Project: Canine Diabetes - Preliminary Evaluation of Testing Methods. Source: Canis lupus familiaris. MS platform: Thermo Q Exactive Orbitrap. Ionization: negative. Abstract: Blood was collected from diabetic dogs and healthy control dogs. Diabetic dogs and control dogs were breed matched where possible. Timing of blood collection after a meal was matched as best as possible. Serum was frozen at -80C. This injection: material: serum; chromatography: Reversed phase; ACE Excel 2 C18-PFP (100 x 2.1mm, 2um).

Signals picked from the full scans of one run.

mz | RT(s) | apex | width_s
636.8173 | 37 | 2.0e5 | 1
328.9078 | 37 | 1.9e5 | 1
356.9242 | 37 | 1.2e5 | 1
392.8772 | 37 | 9.3e4 | 1
506.8602 | 37 | 3.6e5 | 1
574.8477 | 37 | 2.9e5 | 1
706.8236 | 37 | 2.6e5 | 1
352.9051 | 37 | 2.4e5 | 1
374.8866 | 37 | 2.4e5 | 1
642.8354 | 37 | 2.2e5 | 1
530.8815 | 37 | 1.9e5 | 1
504.8444 | 37 | 1.9e5 | 1
774.8106 | 37 | 1.7e5 | 1
300.9023 | 37 | 1.7e5 | 1
396.8949 | 37 | 1.5e5 | 1
368.8884 | 37 | 1.3e5 | 2
772.7940 | 37 | 1.2e5 | 1
644.8529 | 38 | 6.4e5 | 1
712.8403 | 38 | 4.7e5 | 1
226.9660 | 38 | 3.1e5 | 2
294.9533 | 38 | 1.8e5 | 3
442.8706 | 38 | 1.7e5 | 1
710.8260 | 38 | 1.7e5 | 1
778.8099 | 38 | 1.6e5 | 1
128.9804 | 38 | 1.6e5 | 2
776.8046 | 38 | 1.1e5 | 1
708.8143 | 38 | 1.1e5 | 1
224.9628 | 38 | 5.5e5 | 2
424.9198 | 38 | 5.5e5 | 2
780.8269 | 38 | 3.4e5 | 1
362.9405 | 38 | 2.9e5 | 2
848.8143 | 38 | 2.1e5 | 1
114.9361 | 38 | 2.0e5 | 1
715.8474 | 38 | 1.6e5 | 1
681.8528 | 38 | 1.2e5 | 1
116.9344 | 38 | 1.0e5 | 1
746.8302 | 38 | 9.7e4 | 1
581.8686 | 38 | 9.0e4 | 2
984.7857 | 38 | 8.2e4 | 1
290.9346 | 38 | 4.4e5 | 2
84.9902 | 38 | 3.5e5 | 3
536.8960 | 38 | 3.0e5 | 1
268.9526 | 38 | 2.9e5 | 2
648.8665 | 38 | 2.8e5 | 1
852.8178 | 38 | 1.8e5 | 2
820.8373 | 38 | 1.8e5 | 2
783.8324 | 38 | 1.7e5 | 1
916.7994 | 38 | 1.3e5 | 1
817.8273 | 38 | 1.2e5 | 1
851.8203 | 38 | 1.2e5 | 1
717.8478 | 38 | 1.2e5 | 2
760.8450 | 38 | 8.8e4 | 1
885.8165 | 38 | 8.8e4 | 1
751.8410 | 38 | 8.8e4 | 1
752.8502 | 38 | 2.6e5 | 2
684.8618 | 38 | 1.8e5 | 1
888.8229 | 38 | 1.6e5 | 1
785.8337 | 38 | 1.2e5 | 1
394.8912 | 38 | 1.1e5 | 2
292.9510 | 38 | 1.1e5 | 2
956.8086 | 38 | 1.0e5 | 2
922.8189 | 38 | 3.4e5 | 2
380.9036 | 38 | 2.6e5 | 2
720.8534 | 38 | 1.9e5 | 2
824.3473 | 38 | 1.2e5 | 2
854.8311 | 39 | 5.1e5 | 2
687.8710 | 39 | 3.8e5 | 2
722.8578 | 39 | 3.0e5 | 2
358.9221 | 39 | 2.9e5 | 2
788.8418 | 39 | 1.9e5 | 2
402.9112 | 39 | 1.8e5 | 2
856.8280 | 39 | 1.4e5 | 2
924.8176 | 39 | 1.3e5 | 1
754.8504 | 39 | 1.3e5 | 1
686.8646 | 39 | 1.2e5 | 2
698.8687 | 39 | 9.1e4 | 1
382.9198 | 39 | 6.2e5 | 2
450.9072 | 39 | 5.7e5 | 2
721.8645 | 39 | 4.3e5 | 2
586.8813 | 39 | 4.2e5 | 2
823.8465 | 39 | 3.2e5 | 2
925.8269 | 39 | 2.5e5 | 1
653.8770 | 39 | 2.2e5 | 2
448.8880 | 39 | 2.0e5 | 2
652.8619 | 39 | 1.9e5 | 1
959.8183 | 39 | 1.5e5 | 2
691.3817 | 39 | 1.3e5 | 1
990.8041 | 39 | 1.3e5 | 2
756.3591 | 39 | 1.3e5 | 2
178.9573 | 39 | 1.1e5 | 2
619.8821 | 39 | 1.1e5 | 1
926.3230 | 39 | 9.1e4 | 1
797.8389 | 39 | 8.8e4 | 1
822.8355 | 39 | 8.2e4 | 2
928.8372 | 39 | 6.3e5 | 1
758.8684 | 39 | 5.8e5 | 1
690.8807 | 39 | 5.3e5 | 1
518.8940 | 39 | 5.1e5 | 2
826.8563 | 39 | 4.6e5 | 1
789.8519 | 39 | 4.4e5 | 2
755.8587 | 39 | 4.1e5 | 2
654.8699 | 39 | 3.6e5 | 2
857.8391 | 39 | 3.3e5 | 1
894.8427 | 39 | 2.8e5 | 1
891.8326 | 39 | 2.5e5 | 1
962.8272 | 39 | 2.3e5 | 1
759.3691 | 39 | 1.8e5 | 1
827.3559 | 39 | 1.8e5 | 1
516.8789 | 39 | 1.6e5 | 2
722.3674 | 39 | 1.5e5 | 1
766.8542 | 39 | 1.5e5 | 1
622.8937 | 39 | 1.4e5 | 1
793.3623 | 39 | 1.3e5 | 1
790.3534 | 39 | 1.2e5 | 2
693.8564 | 39 | 1.2e5 | 1
868.8336 | 39 | 1.2e5 | 1
858.3408 | 39 | 1.1e5 | 1
688.3726 | 39 | 1.1e5 | 2
692.8473 | 39 | 1.0e5 | 2
834.8427 | 39 | 1.0e5 | 1
140.9806 | 39 | 9.8e4 | 2
933.8106 | 39 | 9.1e4 | 1
892.3347 | 39 | 9.1e4 | 1
831.8327 | 39 | 8.5e4 | 1
390.8921 | 39 | 7.2e5 | 1
458.8796 | 39 | 5.6e5 | 1
468.8973 | 39 | 5.3e5 | 2
526.8661 | 39 | 5.0e5 | 1
536.8850 | 39 | 5.0e5 | 1
400.9091 | 39 | 4.9e5 | 1
332.9217 | 39 | 4.4e5 | 2
594.8533 | 39 | 4.4e5 | 1
604.8720 | 39 | 3.9e5 | 1
662.8410 | 39 | 3.7e5 | 1
730.8284 | 39 | 3.3e5 | 1
264.9343 | 39 | 3.2e5 | 2
798.8168 | 39 | 3.1e5 | 1
672.8596 | 39 | 2.7e5 | 1
866.8051 | 39 | 2.6e5 | 1
740.8470 | 39 | 2.1e5 | 1
727.8493 | 39 | 2.0e5 | 1
725.3758 | 39 | 1.8e5 | 1
934.7919 | 39 | 1.7e5 | 1
795.8380 | 39 | 1.7e5 | 1
808.8352 | 39 | 1.7e5 | 1
996.8243 | 39 | 1.6e5 | 1
761.8448 | 39 | 1.5e5 | 1
863.8245 | 39 | 1.3e5 | 1
876.8236 | 39 | 1.2e5 | 1
657.3866 | 39 | 1.2e5 | 1
861.3527 | 39 | 1.1e5 | 1
829.8318 | 39 | 1.1e5 | 1
388.8756 | 39 | 1.0e5 | 1
902.8279 | 39 | 9.5e4 | 1
298.9062 | 39 | 9.1e4 | 1
98.9556 | 39 | 8.7e4 | 1
208.9375 | 39 | 8.6e4 | 1
936.8167 | 39 | 8.6e4 | 1
784.8309 | 39 | 2.8e5 | 2
787.8461 | 39 | 2.5e5 | 2
232.9347 | 39 | 2.2e5 | 1
855.8323 | 39 | 1.4e5 | 2
113.9808 | 39 | 1.4e5 | 3
889.8236 | 39 | 1.3e5 | 1
923.8172 | 39 | 1.3e5 | 2
821.8421 | 39 | 1.3e5 | 1
750.8405 | 39 | 8.5e4 | 2
580.8669 | 40 | 6.4e5 | 1
782.8331 | 40 | 5.2e5 | 1
716.8447 | 40 | 3.6e5 | 1
850.8199 | 40 | 3.4e5 | 1
128.9597 | 40 | 2.5e5 | 2
640.8397 | 40 | 2.2e5 | 1
710.8265 | 40 | 1.8e5 | 1
642.8382 | 40 | 1.5e5 | 1
574.8478 | 40 | 1.5e5 | 1
368.8898 | 40 | 5.6e5 | 1
300.9021 | 40 | 4.9e5 | 1
146.9467 | 40 | 4.1e5 | 1
244.8881 | 40 | 3.0e5 | 1
436.8785 | 40 | 3.0e5 | 1
236.9162 | 40 | 2.6e5 | 1
370.8867 | 40 | 1.7e5 | 1
302.8994 | 40 | 1.5e5 | 1
148.9436 | 40 | 1.5e5 | 1
154.9188 | 40 | 1.3e5 | 1
438.8735 | 40 | 1.1e5 | 1
608.7381 | 40 | 7.2e5 | 1
558.8116 | 40 | 7.0e5 | 1
300.8843 | 40 | 6.8e5 | 1
548.7830 | 40 | 6.6e5 | 1
232.9147 | 40 | 6.1e5 | 2
618.7672 | 40 | 5.6e5 | 1
610.7359 | 40 | 5.0e5 | 1
426.8281 | 40 | 4.1e5 | 1
616.7706 | 40 | 4.0e5 | 1
368.8704 | 40 | 2.8e5 | 1
358.8614 | 40 | 2.5e5 | 1
292.8703 | 40 | 2.3e5 | 1
234.9116 | 40 | 2.1e5 | 2
360.8587 | 40 | 2.1e5 | 1
234.8592 | 40 | 1.2e5 | 1
416.8007 | 40 | 7.1e5 | 1
232.8968 | 40 | 7.0e5 | 3
600.7066 | 40 | 5.8e5 | 1
484.7875 | 40 | 5.2e5 | 1
542.7471 | 40 | 5.1e5 | 1
658.6661 | 40 | 4.9e5 | 1
538.7552 | 40 | 4.8e5 | 1
656.6695 | 40 | 4.5e5 | 1
666.6976 | 40 | 4.2e5 | 1
596.7137 | 40 | 3.7e5 | 1
602.7044 | 40 | 3.3e5 | 1
660.6655 | 40 | 2.0e5 | 1
716.6244 | 40 | 1.9e5 | 2
348.8321 | 40 | 1.7e5 | 1
350.8286 | 40 | 1.6e5 | 1
312.8633 | 40 | 1.6e5 | 2
592.6744 | 40 | 4.7e5 | 2
528.7260 | 40 | 4.4e5 | 1
222.8851 | 40 | 3.6e5 | 1
534.7152 | 40 | 2.7e5 | 1
650.6351 | 40 | 2.6e5 | 1
292.8524 | 40 | 2.5e5 | 3
476.7566 | 40 | 2.2e5 | 2
224.8828 | 40 | 2.1e5 | 1
700.5664 | 40 | 1.7e5 | 1
340.8004 | 40 | 1.7e5 | 1
672.5999 | 40 | 1.5e5 | 1
644.6375 | 40 | 1.2e5 | 1
618.6583 | 40 | 1.2e5 | 1
154.8983 | 41 | 6.9e5 | 2
638.6084 | 41 | 6.2e5 | 2
156.8954 | 41 | 5.3e5 | 1
166.9243 | 41 | 4.9e5 | 2
648.6372 | 41 | 4.7e5 | 2
518.6986 | 41 | 4.1e5 | 3
158.9785 | 41 | 4.0e5 | 1
586.6868 | 41 | 3.4e5 | 1
646.6415 | 41 | 3.3e5 | 2
706.5973 | 41 | 3.0e5 | 1
704.5994 | 41 | 2.2e5 | 1
824.5091 | 41 | 2.0e5 | 2
282.8412 | 41 | 1.9e5 | 1
614.6429 | 41 | 1.9e5 | 1
668.5878 | 41 | 1.9e5 | 2
637.6106 | 41 | 1.8e5 | 2
692.5525 | 41 | 1.8e5 | 1
822.5115 | 41 | 1.8e5 | 2
304.9142 | 41 | 1.6e5 | 1
277.8358 | 41 | 1.6e5 | 2
515.6796 | 41 | 1.5e5 | 2
694.5660 | 41 | 1.4e5 | 2
643.6220 | 41 | 1.4e5 | 2
585.6643 | 41 | 1.3e5 | 2
766.5496 | 41 | 1.3e5 | 2
673.5990 | 41 | 1.2e5 | 2
556.6841 | 41 | 8.5e4 | 2
466.7282 | 41 | 6.1e5 | 3
524.6868 | 41 | 5.3e5 | 3
814.4815 | 41 | 4.2e5 | 2
508.6700 | 41 | 3.7e5 | 2
604.6134 | 41 | 2.8e5 | 2
516.6542 | 41 | 2.4e5 | 2
658.5592 | 41 | 2.1e5 | 2
663.5736 | 41 | 2.1e5 | 2
632.5858 | 41 | 2.0e5 | 2
708.5926 | 41 | 1.9e5 | 2
608.6314 | 41 | 1.9e5 | 2
756.5236 | 41 | 1.8e5 | 2
662.5724 | 41 | 1.8e5 | 2
683.5181 | 41 | 1.7e5 | 2
565.6061 | 41 | 1.7e5 | 1
702.5787 | 41 | 1.6e5 | 1
742.4822 | 41 | 1.5e5 | 1
613.6433 | 41 | 1.5e5 | 2
741.4776 | 41 | 1.4e5 | 1
764.5535 | 41 | 1.4e5 | 1
669.5856 | 41 | 1.4e5 | 2
661.5745 | 41 | 1.1e5 | 2
804.4552 | 41 | 6.1e5 | 2
806.4549 | 41 | 5.2e5 | 2
574.6151 | 41 | 5.2e5 | 2
576.6576 | 41 | 3.9e5 | 2
696.5698 | 41 | 3.6e5 | 2
690.5347 | 41 | 3.0e5 | 1
224.8650 | 41 | 2.7e5 | 3
634.5908 | 41 | 2.6e5 | 1
599.5990 | 41 | 2.6e5 | 2
507.6481 | 41 | 2.4e5 | 2
800.4654 | 41 | 2.4e5 | 2
657.5584 | 41 | 2.4e5 | 2
816.4783 | 41 | 2.3e5 | 2
633.5940 | 41 | 2.3e5 | 2
601.5972 | 41 | 1.9e5 | 1
600.6019 | 41 | 1.8e5 | 2
609.6284 | 41 | 1.6e5 | 2
864.4048 | 41 | 1.5e5 | 1
551.6694 | 41 | 1.5e5 | 2
505.6521 | 41 | 1.5e5 | 1
740.4767 | 41 | 1.4e5 | 1
754.5224 | 41 | 1.4e5 | 2
745.4920 | 41 | 1.3e5 | 2
691.5496 | 41 | 1.3e5 | 2
613.5983 | 41 | 1.2e5 | 2
711.4989 | 41 | 1.2e5 | 1
750.5057 | 41 | 1.2e5 | 1
731.5565 | 41 | 1.2e5 | 2
651.5336 | 41 | 1.1e5 | 1
330.7712 | 41 | 9.7e4 | 1
628.5794 | 41 | 6.0e5 | 2
164.9094 | 41 | 5.3e5 | 3
802.4593 | 41 | 4.8e5 | 2
636.6130 | 41 | 4.4e5 | 2
686.5394 | 41 | 4.3e5 | 2
812.4841 | 41 | 3.8e5 | 2
458.6963 | 41 | 3.8e5 | 2
584.5967 | 41 | 3.7e5 | 2
594.5847 | 41 | 2.5e5 | 2
684.5408 | 41 | 2.4e5 | 2
653.5418 | 41 | 2.2e5 | 2
830.4561 | 41 | 2.1e5 | 2
659.5546 | 41 | 2.0e5 | 2
746.4959 | 41 | 2.0e5 | 2
652.5414 | 41 | 1.8e5 | 2
400.7377 | 41 | 1.8e5 | 2
623.5638 | 41 | 1.8e5 | 2
546.6548 | 41 | 1.7e5 | 2
418.7526 | 41 | 1.7e5 | 2
666.5441 | 41 | 1.7e5 | 1
872.4353 | 41 | 1.5e5 | 1
526.6838 | 41 | 1.5e5 | 2
582.5560 | 41 | 1.4e5 | 2
748.4988 | 41 | 1.4e5 | 1
671.5575 | 41 | 1.2e5 | 1
862.4067 | 41 | 1.2e5 | 2
655.5376 | 41 | 1.1e5 | 1
716.5200 | 41 | 1.1e5 | 2
602.6121 | 41 | 1.1e5 | 2
866.4148 | 41 | 1.0e5 | 1
922.3604 | 41 | 1.0e5 | 2
712.4955 | 41 | 9.9e4 | 1
524.6418 | 41 | 9.3e4 | 2
274.7921 | 41 | 6.3e5 | 3
626.5845 | 41 | 3.9e5 | 2
584.6443 | 41 | 2.5e5 | 2
684.5362 | 41 | 1.4e5 | 2
810.4795 | 41 | 1.3e5 | 2
702.5126 | 41 | 1.1e5 | 2
637.5630 | 41 | 1.1e5 | 2
224.8189 | 41 | 5.4e5 | 3
410.7211 | 41 | 4.0e5 | 2
588.5927 | 41 | 4.0e5 | 2
566.6270 | 41 | 3.9e5 | 2
820.4220 | 41 | 3.5e5 | 2
412.7184 | 41 | 3.3e5 | 2
472.6747 | 41 | 2.9e5 | 2
538.6654 | 41 | 2.5e5 | 2
625.5610 | 41 | 2.2e5 | 2
466.6823 | 41 | 2.1e5 | 2
744.4968 | 41 | 2.0e5 | 2
667.5872 | 41 | 1.9e5 | 2
342.7789 | 41 | 1.8e5 | 2
612.5989 | 41 | 1.7e5 | 2
513.6603 | 41 | 1.7e5 | 2
610.6283 | 41 | 1.3e5 | 2
681.5199 | 41 | 1.2e5 | 2
633.5463 | 41 | 1.2e5 | 1
636.5662 | 41 | 1.1e5 | 2
604.5671 | 41 | 1.1e5 | 2
836.4038 | 41 | 1.1e5 | 1
476.6710 | 41 | 9.5e4 | 1
478.6695 | 41 | 8.5e4 | 2
352.7623 | 42 | 6.5e5 | 2
296.8007 | 42 | 6.5e5 | 2
468.6796 | 42 | 5.3e5 | 2
470.6768 | 42 | 4.9e5 | 2
586.5946 | 42 | 4.8e5 | 2
354.7595 | 42 | 4.5e5 | 2
288.7689 | 42 | 4.5e5 | 3
574.5676 | 42 | 3.5e5 | 2
596.6232 | 42 | 3.4e5 | 2
478.7084 | 42 | 3.3e5 | 2
408.7688 | 42 | 3.2e5 | 3
528.6365 | 42 | 3.1e5 | 2
526.6381 | 42 | 2.9e5 | 2
822.4195 | 42 | 2.7e5 | 2
818.4218 | 42 | 2.6e5 | 2
575.6344 | 42 | 2.2e5 | 2
595.5834 | 42 | 2.2e5 | 2
530.6336 | 42 | 2.1e5 | 2
644.5517 | 42 | 2.0e5 | 2
598.6187 | 42 | 2.0e5 | 2
422.7468 | 42 | 2.0e5 | 2
576.6116 | 42 | 1.9e5 | 1
306.8298 | 42 | 1.8e5 | 2
414.7152 | 42 | 1.7e5 | 2
603.6159 | 42 | 1.7e5 | 2
298.7977 | 42 | 1.6e5 | 2
635.5904 | 42 | 1.5e5 | 2
